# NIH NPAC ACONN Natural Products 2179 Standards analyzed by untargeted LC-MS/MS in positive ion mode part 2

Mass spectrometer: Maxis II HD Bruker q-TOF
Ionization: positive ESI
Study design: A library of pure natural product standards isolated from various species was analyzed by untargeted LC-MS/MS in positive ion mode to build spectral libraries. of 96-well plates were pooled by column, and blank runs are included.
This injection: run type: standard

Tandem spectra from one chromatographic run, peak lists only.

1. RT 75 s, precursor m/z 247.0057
mz           I
=========================
159.0081     100
186.9283     91
187.0006     80
143.0124     77
168.9918     55
171.9040     55
168.9203     41
143.9844     40
153.8944     37
125.0010     30
189.9151     22
140.9948     17
204.9361     16
157.0110     12
90.9035      11
126.9232     11
108.9132     10
185.0053     9
176.9782     9
186.9022     6
105.9134     6
171.9812     5
142.9850     5
80.9932      5
140.9527     4
165.0690     4
99.0018      4
152.9425     4

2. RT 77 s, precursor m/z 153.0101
mz           I
=========================
97.0070      100
78.9948      79
141.0153     44
101.0141     42
123.0082     42
108.9884     39
109.0120     33
140.9798     28
104.9943     26
79.0200      24
104.9584     20
110.0193     17
139.0022     13
138.9401     9
143.0182     8
111.0178     8
118.0170     8
88.9924      7
120.0280     7
106.0005     7
141.9833     6
99.0106      6
121.9963     6
132.0137     5
123.9784     5
125.0011     5
115.0041     5
100.9344     4

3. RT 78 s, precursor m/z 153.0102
mz           I
=========================
97.0071      100
78.9958      50
141.9890     24
141.0161     23
140.9820     22
123.0073     20
104.9969     19
109.0118     15
110.0186     15
101.0150     13
122.9686     9
118.0170     8
72.9350      8
79.0178      7
104.9609     6
90.9866      6
97.0407      5
122.0008     5
124.9893     4
78.9619      4
139.0565     4
116.9895     4
106.9747     4
108.9544     4
88.9915      4
108.9739     4
77.9492      3

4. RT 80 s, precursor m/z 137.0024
mz           I
=========================
95.0087      100
95.9990      77
86.9949      56
104.0147     51
77.9883      27
97.0035      23
86.0042      19
116.0052     16
78.9937      10
87.9291      9
87.9978      9
99.0075      8
109.9877     6
94.9821      5
125.0148     5
102.9567     4
78.0139      4
90.0023      4
108.0179     4
113.0193     4
76.9974      3
74.0030      3
107.9890     3

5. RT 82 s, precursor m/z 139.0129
mz           I
=========================
97.0074      100
78.9971      73
88.9903      22
107.0015     14
104.9604     13
122.9693     13
79.0178      11
125.9555     10
90.9802      10
101.0002     8
80.9942      8
99.0051      8
89.0084      8
124.9664     8
120.0246     7
115.0228     7
106.9736     7
89.9951      6
97.9966      6
107.9520     6
100.0021     6
106.0102     6
127.9718     5
109.0087     5
105.9678     5
118.0118     5
81.0171      4
120.9885     4

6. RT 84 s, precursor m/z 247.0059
mz           I
=========================
159.0065     100
187.0025     79
186.9289     73
143.0121     52
143.9838     52
168.9903     46
171.9068     45
168.9169     30
153.8971     20
125.0028     15
140.9967     11
204.9383     9
99.0023      9
90.9039      9
108.9132     8
188.0110     7
156.9982     6
144.9857     6
173.9072     6
171.9765     5
124.9850     4
126.9334     4
189.9158     4
160.0105     4
79.0218      3
177.0111     3
87.9065      3
125.9750     3

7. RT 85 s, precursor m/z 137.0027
mz           I
=========================
95.9983      100
86.9920      93
95.0087      67
86.0033      53
104.0152     30
77.9870      23
116.0061     21
97.0036      16
87.9287      15
76.9955      12
118.9488     6
100.9814     6
78.0081      6
105.0059     6
125.0159     6
97.9968      5
108.9963     5
79.0189      5
87.9026      5
99.0050      5
77.9726      5
118.9175     4
126.0033     4
108.0117     4
98.9845      4
102.9536     4
119.9237     3
96.0544      3

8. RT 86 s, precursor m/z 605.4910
mz           I
=========================
170.9579     100
545.4905     99
152.9480     46
545.9879     40
155.9343     35
575.4950     34
188.9688     19
565.9641     15
546.4926     12
150.9489     11
154.9438     11
247.9281     10
166.0277     9
172.9567     8
566.7106     8
388.9358     8
342.9270     8
341.9305     8
171.9553     8
566.4885     7
137.9216     7
544.4919     7
245.9402     6
250.8996     6
247.9051     5
566.9532     5
489.4821     5
95.0170      5

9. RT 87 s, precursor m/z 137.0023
mz           I
=========================
86.9931      100
95.0080      99
95.9979      87
104.0141     26
116.0058     26
86.0041      23
77.9888      17
87.9947      14
99.0044      7
94.9832      6
100.9450     6
107.1318     5
96.0251      5
76.9951      4
78.9964      4
105.0035     4
77.9734      4
87.9270      3
97.0073      3

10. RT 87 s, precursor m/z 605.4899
mz           I
=========================
170.9588     100
545.4896     86
152.9472     39
155.9342     23
188.9668     14
575.4908     13
137.9223     10
171.9596     9
247.9328     8
536.4844     8
545.9845     8
546.4993     8
527.4858     7
546.9893     6
173.9411     6
556.9871     6
576.4955     5
175.9882     5
576.0101     5
489.4774     5
150.9537     5
566.9568     4
321.9331     4
256.9773     4
186.9758     4
576.4683     4
565.9520     4
453.9478     4

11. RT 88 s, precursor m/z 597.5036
mz           I
=========================
528.5014     100
519.4819     37
529.0020     30
529.5031     27
537.5076     27
152.9484     25
545.4867     19
498.4919     18
507.5009     17
565.9660     14
519.9783     13
451.9939     13
154.9855     13
442.4864     12
136.9744     11
245.9498     11
535.2473     10
83.0868      10
464.9999     10
521.4821     9
431.9357     9
519.7259     8
377.2451     8
77.0352      7
446.4173     7
192.9747     7
444.8040     7
158.9436     7

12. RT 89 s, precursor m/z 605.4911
mz           I
=========================
170.9578     100
545.4893     84
152.9470     33
188.9684     20
155.9339     19
575.4941     16
566.4900     15
545.9916     14
171.9595     10
137.9240     10
536.4856     10
150.9519     8
544.4988     7
247.9350     7
168.9611     6
545.9440     6
546.0411     6
256.9680     5
175.9990     5
175.9442     5
250.8913     4
321.9317     4
544.9890     4
328.9649     4
164.9102     4
154.9408     3
153.9446     3
546.9480     3

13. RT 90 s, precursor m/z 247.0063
mz           I
=========================
187.0024     100
159.0081     93
186.9273     83
143.0116     55
168.9176     49
143.9829     47
171.9030     39
140.9968     29
168.9918     26
125.0001     26
90.9028      25
153.8918     21
189.9152     12
108.9189     12
171.9803     11
204.9382     10
157.0086     10
186.9035     9
109.9770     9
126.9231     6
131.0572     6
125.9702     5
166.9975     4
81.0165      4
142.9580     4
172.9012     4
188.9998     3
99.0004      3

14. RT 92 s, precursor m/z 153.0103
mz           I
=========================
97.0082      100
123.0081     54
140.9802     42
101.0141     27
108.9908     26
104.9947     25
78.9945      23
118.0191     20
79.0231      19
141.0146     18
141.9877     14
122.9692     14
110.0210     12
90.9797      9
81.9064      8
139.0005     7
132.0111     7
123.9737     7
102.9812     6
120.9889     6
125.0047     6
108.9625     6
104.9572     5
132.9491     5
90.9500      5
109.0122     5
88.9937      4
121.9992     4

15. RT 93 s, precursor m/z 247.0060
mz           I
=========================
159.0075     100
187.0018     95
186.9279     82
143.0125     76
171.9044     53
125.0015     48
168.9915     45
143.9835     44
140.9976     36
153.8968     32
168.9178     25
189.9196     25
108.9132     23
126.9251     11
90.9031      10
99.0044      8
160.0097     8
97.0099      8
186.9746     8
169.0235     6
118.9092     6
157.9953     5
124.0887     4
144.0915     4
171.9745     4
134.9818     4
154.8938     4
109.9803     4

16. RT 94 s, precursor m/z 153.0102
mz           I
=========================
97.0068      100
101.0147     67
140.9821     62
110.0173     43
123.0071     30
109.0103     28
141.0159     27
118.0205     24
78.9962      22
104.9975     19
108.9902     17
143.0084     13
127.0022     13
122.9658     12
90.9785      11
114.0014     11
72.9319      11
139.0011     9
108.9555     9
123.9791     8
140.9282     8
125.9567     8
104.9531     8
106.9723     8
128.9624     7
143.1640     6
107.9811     6
90.9467      4

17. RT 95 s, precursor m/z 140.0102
mz           I
=========================
97.0083      100
80.9927      29
99.0011      23
78.9961      18
110.9992     14
124.9819     14
118.0152     13
125.9732     12
110.0095     12
91.9823      11
96.0081      10
88.9871      8
96.9879      7
123.9747     7
122.9861     6
124.9628     6
106.9555     6

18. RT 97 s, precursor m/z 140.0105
mz           I
=========================
97.0079      100
122.0580     43
90.9888      41
126.9790     31
106.9516     30
99.0024      29
88.9934      29
122.9841     27
117.0131     25
110.0066     23
120.0145     23
78.9954      22
108.9691     16
108.9920     16
129.9088     16
80.9947      12
124.9669     11
127.0016     11
132.0000     11
122.0210     10
116.9593     8
119.0034     7
82.0293      7
120.9885     6

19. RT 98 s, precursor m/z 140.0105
mz           I
=========================
99.0026      100
97.0074      87
78.9956      44
122.0613     40
127.0006     23
110.0114     21
104.0488     20
124.9662     17
116.1227     17
127.9897     15
88.9947      13
118.0051     13
95.0484      13
124.9890     11
130.0401     10
134.9712     8
122.9425     7

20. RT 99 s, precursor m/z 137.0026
mz           I
=========================
86.9923      100
95.0095      98
104.0149     46
95.9973      44
86.0045      14
77.9866      12
87.9970      9
76.9949      9
116.0062     8
102.9508     6
120.0222     6
120.9630     6
107.1439     3
90.0012      3
125.0125     3

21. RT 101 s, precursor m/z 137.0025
mz           I
=========================
86.9934      100
95.0089      94
95.9987      91
104.0133     88
86.0029      58
77.9862      40
94.9940      29
97.0057      18
78.9941      14
76.9979      14
87.9975      13
116.0050     13
125.0111     12
110.0338     10
107.0010     10
87.9225      10
108.0092     9
99.0057      9
74.0050      8
105.0168     8
69.9858      7
90.9463      6
79.0222      5
87.0845      5
108.9652     4
70.9803      4
106.9268     4
96.9835      3

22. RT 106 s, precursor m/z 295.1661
mz           I
=========================
153.0401     100
134.0981     88
152.1077     71
277.1510     41
295.1649     38
145.0632     35
110.0352     33
110.0964     31
154.0239     31
143.0685     30
190.1259     26
193.1290     24
153.1020     21
135.0735     20
206.1168     20
160.0731     19
150.0955     19
83.0479      18
150.9514     18
251.1380     17
234.9890     16
72.0422      15
135.1047     14
191.0903     14
174.9902     14
178.0840     14
162.1271     13
108.0783     13

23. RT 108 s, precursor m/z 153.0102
mz           I
=========================
97.0071      100
141.0173     40
123.0099     25
101.0155     18
140.9806     17
118.0167     14
108.9908     14
104.9962     13
107.0597     12
78.9976      12
141.9909     11
100.9432     8
110.0207     6
134.0613     6
139.0001     6
131.9803     5
116.9977     5
108.9576     5
106.9917     4
111.9946     4
79.0219      4
115.9943     4
104.9699     4
122.9414     4
106.9707     4
72.9371      3
88.9912      3
125.9599     3

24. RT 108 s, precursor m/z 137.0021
mz           I
=========================
86.9922      100
104.0157     92
95.9995      89
95.0085      80
86.0034      61
116.0058     35
77.9871      32
77.0016      18
87.9286      16
99.0102      16
103.9962     12
98.9972      11
80.0256      8
120.9660     7
88.0011      7
116.9686     6
109.9877     5

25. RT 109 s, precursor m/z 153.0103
mz           I
=========================
97.0069      100
101.0130     51
141.0155     40
78.9962      34
108.9882     30
104.9943     25
140.9806     24
123.0088     19
132.0152     19
118.0144     19
122.9685     17
79.0215      15
141.9895     13
110.0191     12
115.0152     9
138.9970     9
137.0247     9
90.9806      8
127.0007     7
123.1328     7
87.0145      6
108.0728     6
106.9949     6
110.1417     6
114.0018     5
134.9842     5
104.9594     5
87.9095      5

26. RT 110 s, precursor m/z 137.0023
mz           I
=========================
95.0096      100
95.9986      94
86.9914      64
104.0155     48
77.9867      30
99.0057      27
108.0118     17
125.0115     14
116.0073     11
74.9742      10
120.0817     8
78.0127      7
108.9820     7
85.8828      6
86.0016      5
71.9494      5
102.9659     5
88.1166      5
127.9941     5
87.9188      4
72.9318      4

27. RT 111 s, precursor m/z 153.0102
mz           I
=========================
97.0071      100
101.0129     38
78.9966      37
110.0186     34
141.0171     28
140.9798     18
118.0174     15
139.0008     14
141.9841     12
104.9962     11
123.0090     10
118.9913     8
142.9961     7
90.9779      7
125.0048     7
108.9915     6
123.9742     6
132.0188     6
90.9446      6
88.9933      6
71.9256      6
150.9612     5
122.9470     5
137.9232     5
100.0052     4
109.0091     4
114.9902     4
79.0194      4

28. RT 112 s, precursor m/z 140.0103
mz           I
=========================
97.0083      100
99.0033      40
78.9961      40
124.9626     38
117.0233     29
88.9894      28
110.0088     24
80.9891      22
90.9872      20
104.9593     19
124.9860     15
125.9719     15
104.0088     13
111.0013     12
127.9552     11
122.9606     11
129.9702     10
115.0191     9
127.9888     8
107.9615     7
76.9628      7

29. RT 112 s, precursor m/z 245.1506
mz           I
=========================
185.0057     100
166.9961     93
157.0099     70
141.0157     63
97.0075      49
227.1425     39
185.1285     29
123.0088     26
140.9952     26
186.9310     25
159.0057     24
143.9813     23
128.1080     23
139.0004     22
141.9888     20
189.9184     17
79.0167      17
153.8929     15
159.0435     15
171.9095     14
168.1031     13
217.1762     12
112.0423     12
184.9302     11
90.9036      11
145.1339     10
124.0077     10
158.0567     9

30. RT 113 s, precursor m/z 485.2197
mz           I
=========================
368.1765     100
385.2077     78
485.2230     58
386.1787     41
467.2124     36
102.0908     36
369.1809     18
242.1026     16
468.2172     16
302.2025     13
93.0724      12
128.1072     12
271.1064     12
425.2745     11
122.0611     11
118.0866     10
300.1251     10
176.9854     10
283.9651     9
257.0931     9
174.0049     9
366.1198     9
173.0925     9
184.1709     9
466.2549     9
403.2282     8
93.0282      8
160.0876     8

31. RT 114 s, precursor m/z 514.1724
mz           I
=========================
514.1729     100
414.1576     95
496.1696     26
415.1612     24
468.1664     21
397.1308     17
199.0324     15
315.0584     14
231.0455     13
497.1676     12
413.1614     11
255.0785     11
200.0424     11
187.0231     10
201.0414     9
145.9894     9
198.0168     8
160.9822     8
186.9839     8
469.1724     8
225.0351     8
243.0149     7
215.0511     7
175.0600     7
331.0852     7
297.0581     7
173.0132     7
213.0315     7

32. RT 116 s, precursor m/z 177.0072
mz           I
=========================
95.0089      100
104.0145     43
86.0027      35
96.0074      31
116.0058     23
105.0124     16
97.0022      15
125.0102     14
86.9937      12
76.9989      12
147.0061     11
117.0028     9
118.0018     8
77.9925      7
107.0008     7
146.0078     6
126.0096     6
138.0018     4
87.9971      4
99.0021      3
117.9827     3

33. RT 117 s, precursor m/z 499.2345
mz           I
=========================
499.2357     100
368.1766     46
439.2144     18
467.2107     15
481.2265     10
241.1121     8
303.1109     5
285.1090     5
386.1866     5
369.1771     5
300.1111     4
204.0802     4
257.1098     4
449.1978     3
370.1839     3
243.0930     3
387.1876     3
440.2157     3
301.1245     3
258.1190     2
421.2002     2
203.0997     2
272.0832     2
184.0528     2
219.0101     2
284.1130     2
342.1716     2
254.1067     2

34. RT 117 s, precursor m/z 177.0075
mz           I
=========================
95.0093      100
104.0152     52
86.0028      48
96.0020      25
117.0030     22
116.0060     22
105.0131     17
86.9980      15
147.0065     12
125.0107     11
118.0011     11
126.0096     11
97.0038      9
77.9880      7
146.0084     7
76.9995      6
87.9922      5
127.0024     4
106.9988     4
142.9771     3
108.0001     3

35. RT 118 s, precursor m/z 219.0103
mz           I
=========================
159.0079     100
143.9835     44
158.9541     23
219.0104     18
161.0132     16
140.9978     14
97.0084      11
99.0027      10
177.0285     9
127.9675     8
153.9314     8
203.9880     8
90.9864      7
95.0222      7
157.0187     7
122.9879     7
146.0864     6
127.9537     6
170.9982     6
156.0807     6
79.0158      5
149.0726     5
201.0004     5
98.9665      5
140.0106     5
132.9604     5
190.9646     5
152.9714     5

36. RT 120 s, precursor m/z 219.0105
mz           I
=========================
159.0088     100
143.9870     32
140.9977     19
219.0113     15
158.9530     11
122.9876     7
97.0074      7
79.0210      7
134.9819     7
145.9791     6
146.0772     6
106.0125     6
90.9816      5
146.0635     5
201.0672     5
156.9986     5
201.0026     5
81.0699      4
151.0361     4
72.9359      4
155.0581     4
126.9803     4
127.9806     3
144.9869     3
129.0300     3
184.0051     3
161.9942     3
143.9293     3

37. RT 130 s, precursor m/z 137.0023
mz           I
=========================
95.0095      100
95.9986      74
86.9929      66
86.0046      35
104.0141     27
77.9873      16
87.9276      9
88.0001      9
76.9972      9
95.9779      8
108.0080     8
120.9611     8
107.9945     7
97.0005      6
116.0039     5
108.9919     5
81.0573      4
87.0282      4
108.0502     4
76.9613      3
79.0035      3
92.0120      3
105.0027     3
134.0153     3

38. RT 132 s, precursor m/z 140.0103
mz           I
=========================
99.0043      100
124.9639     65
110.0092     41
109.9899     24
88.9917      19
125.9713     18
106.9865     18
97.0055      16
117.0109     15
78.9966      14
113.0163     14
102.0024     14
125.0028     14
80.9851      14
108.9701     13
90.9868      11
135.9584     7

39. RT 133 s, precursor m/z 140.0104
mz           I
=========================
97.0056      100
124.9640     72
78.9985      63
110.0117     50
99.0024      48
90.9910      24
122.9702     24
107.9635     17
88.9931      16
119.0136     16
111.0047     15
124.9993     15
80.9932      15
109.0150     15
111.9510     14
98.9874      13
97.9929      11
109.9604     11
101.9954     9
96.9714      8
111.8895     7

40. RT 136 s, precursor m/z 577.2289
mz           I
=========================
187.0872     100
229.0978     62
289.1187     46
169.0771     16
230.0801     12
170.0609     7
188.0896     6
247.1047     6
257.0915     5
311.0967     4
115.0550     4
231.0875     3

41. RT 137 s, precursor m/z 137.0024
mz           I
=========================
86.9932      100
95.0080      92
95.9986      85
116.0066     31
104.0134     28
77.9871      23
86.0050      23
97.0033      14
106.9999     11
76.9954      7
105.0078     6
73.9804      5
107.9897     5
87.9294      5
134.9586     5
74.9771      4
98.9869      4
91.9777      4
95.0330      4
86.0561      4

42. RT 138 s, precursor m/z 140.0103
mz           I
=========================
97.0031      100
78.9968      61
80.9917      43
99.0014      37
124.9685     36
110.0111     31
116.9984     19
87.0035      17
101.9934     17
126.9820     16
88.9886      16
113.0137     15
109.9767     15
121.0038     13
106.9530     12
125.9747     10
103.9990     9
125.9563     7

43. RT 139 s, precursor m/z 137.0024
mz           I
=========================
95.0086      100
86.9927      83
95.9979      60
104.0141     54
77.9855      40
86.0033      27
125.0114     23
116.0057     19
97.0054      10
87.9955      10
107.9892     9
100.9344     8
109.9911     7
79.0192      6
77.0017      6
95.1013      5
118.9948     4
102.9511     4
74.0124      4
107.0185     4
86.1077      3
95.0368      3
105.0123     3
117.9999     3
98.9902      3

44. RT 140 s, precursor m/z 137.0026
mz           I
=========================
95.9982      100
95.0085      81
86.9927      66
104.0146     48
86.0027      25
77.9884      16
97.0069      13
105.0002     8
87.9931      7
116.0074     6
102.9497     4
76.9813      4
94.9384      3
70.9095      3
99.0061      3

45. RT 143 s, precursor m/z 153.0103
mz           I
=========================
97.0073      100
101.0150     41
141.9849     28
123.0076     27
141.0160     25
78.9955      21
109.0118     21
140.9801     18
110.0192     18
104.9964     17
108.9907     14
132.0161     9
139.0013     9
79.0211      8
118.0157     8
104.9572     7
87.9061      7
74.9291      6
106.9746     6
124.9837     5
125.9572     5
106.9137     5
142.9999     4
127.0000     4
106.9910     4
137.9260     4
70.9555      4
150.9650     3

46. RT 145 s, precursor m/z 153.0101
mz           I
=========================
97.0081      100
78.9964      51
123.0081     37
141.0162     34
101.0166     29
140.9831     25
104.9943     23
141.9893     20
110.0199     19
109.0055     11
138.9994     10
111.0123     10
72.9367      9
108.9889     9
118.0174     8
122.9570     8
100.0062     8
104.9573     7
136.9699     7
92.9981      6
123.0913     6
108.9589     6
123.9728     5
101.0589     5
115.0016     5
98.0107      5
124.9780     5
90.9983      5

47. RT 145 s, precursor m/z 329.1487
mz           I
=========================
329.1505     100
215.1444     30
233.1580     28
159.0794     9
167.0812     8
178.1433     8
197.0195     8
216.1436     8
94.9009      7
196.0988     7
138.9615     7
297.0978     6
159.1163     6
232.1108     6
157.0968     6
98.0639      5
139.9224     5
157.8799     5
251.1602     5
194.0814     5
221.0488     5
145.0923     5
108.0471     5
147.0817     5
109.0664     5
269.1923     5
145.0508     5
193.0081     4

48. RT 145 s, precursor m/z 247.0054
mz           I
=========================
159.0067     100
186.9281     94
187.0027     86
171.9041     63
143.0133     57
143.9831     54
168.9176     47
153.8933     47
168.9923     45
90.9034      29
125.0023     19
140.9965     19
189.9168     19
204.9350     12
125.9747     8
108.9187     8
186.9784     8
142.9718     7
126.9229     7
191.9129     6
166.9958     6
100.9394     6
97.0036      6
123.8606     6
106.0659     5
118.9096     5
172.9028     4
174.9356     4

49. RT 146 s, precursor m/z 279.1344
mz           I
=========================
148.1118     100
175.1237     99
120.0808     83
122.0605     73
82.0648      67
146.0978     62
134.0977     52
84.0783      42
148.0775     40
128.0718     30
209.1303     28
123.0631     25
158.0954     22
74.0247      22
73.0836      22
176.1060     22
83.0671      19
94.0593      19
130.0824     19
170.0823     17
164.1060     17
191.1188     17
233.1236     17
136.1096     16
219.1239     16
79.0200      16
192.1001     15
205.1348     14

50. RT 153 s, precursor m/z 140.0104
mz           I
=========================
97.0098      100
99.0033      33
90.9900      20
124.9636     17
101.9959     15
108.9709     12
93.9827      11
122.9869     10
110.0078     10
125.9722     9
80.9889      9
88.9912      8
109.9734     7
129.9641     7
76.9622      7
127.9512     6
101.0017     6
122.9633     5
118.8940     5
134.9718     5
118.9949     5
78.9961      4
125.0085     4
92.9857      3
90.9608      3

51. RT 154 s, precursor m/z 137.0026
mz           I
=========================
95.0105      100
86.9929      89
95.9990      69
86.0039      54
104.0138     48
77.9883      19
116.0065     19
125.0113     8
88.0009      8
96.9958      7
76.9714      5
76.9942      4
118.9501     4
88.9880      4
78.0122      3
88.9270      3
